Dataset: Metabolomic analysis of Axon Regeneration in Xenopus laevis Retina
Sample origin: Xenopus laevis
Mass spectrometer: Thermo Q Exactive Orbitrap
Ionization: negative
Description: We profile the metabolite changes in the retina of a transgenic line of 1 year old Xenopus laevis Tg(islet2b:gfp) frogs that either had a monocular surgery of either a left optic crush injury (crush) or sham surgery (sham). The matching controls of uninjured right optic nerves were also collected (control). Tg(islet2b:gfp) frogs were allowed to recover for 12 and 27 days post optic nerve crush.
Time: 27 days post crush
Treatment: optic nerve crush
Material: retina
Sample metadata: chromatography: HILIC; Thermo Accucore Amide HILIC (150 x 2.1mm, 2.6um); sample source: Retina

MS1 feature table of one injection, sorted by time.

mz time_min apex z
210.0613 7.46 5.7e3 -
218.0932 7.46 5.6e3 -
104.9525 7.46 4.3e3 -
306.9194 7.46 2.6e3 -
208.9342 7.46 2.3e3 -
190.9279 7.48 9.8e3 -
94.9238 7.51 3.4e3 -
104.9527 7.55 5.4e3 -
93.0067 7.55 3.9e3 -
92.0058 7.58 1.1e4 -
238.9316 7.58 6.8e3 -
89.0232 7.58 6.0e3 -
92.9268 7.58 5.5e3 -
172.9406 7.58 3.6e3 -
129.9747 7.58 3.4e3 -
91.0031 7.58 3.2e3 -
230.8998 7.58 2.1e3 -
242.9435 7.58 1.9e3 -
180.9724 7.60 3.7e4 -
164.8354 7.60 3.4e4 -
172.0873 7.60 3.0e4 1
170.8701 7.60 2.0e4 -
132.8668 7.60 2.0e4 -
190.9280 7.60 1.9e4 -
248.9605 7.60 1.7e4 -
208.0643 7.60 1.6e4 1
172.8672 7.60 1.1e4 -
170.9435 7.60 9.2e3 -
180.8990 7.60 8.2e3 -
258.9160 7.60 7.8e3 -
316.9481 7.60 7.0e3 -
158.8459 7.60 6.8e3 -
136.8621 7.60 6.5e3 -
174.9554 7.60 4.8e3 -
126.8800 7.60 3.7e3 -
248.8870 7.60 3.6e3 -
174.8643 7.60 2.1e3 -
172.0872 7.69 2.4e4 -
102.9556 7.69 1.8e4 -
208.0643 7.69 1.1e4 -
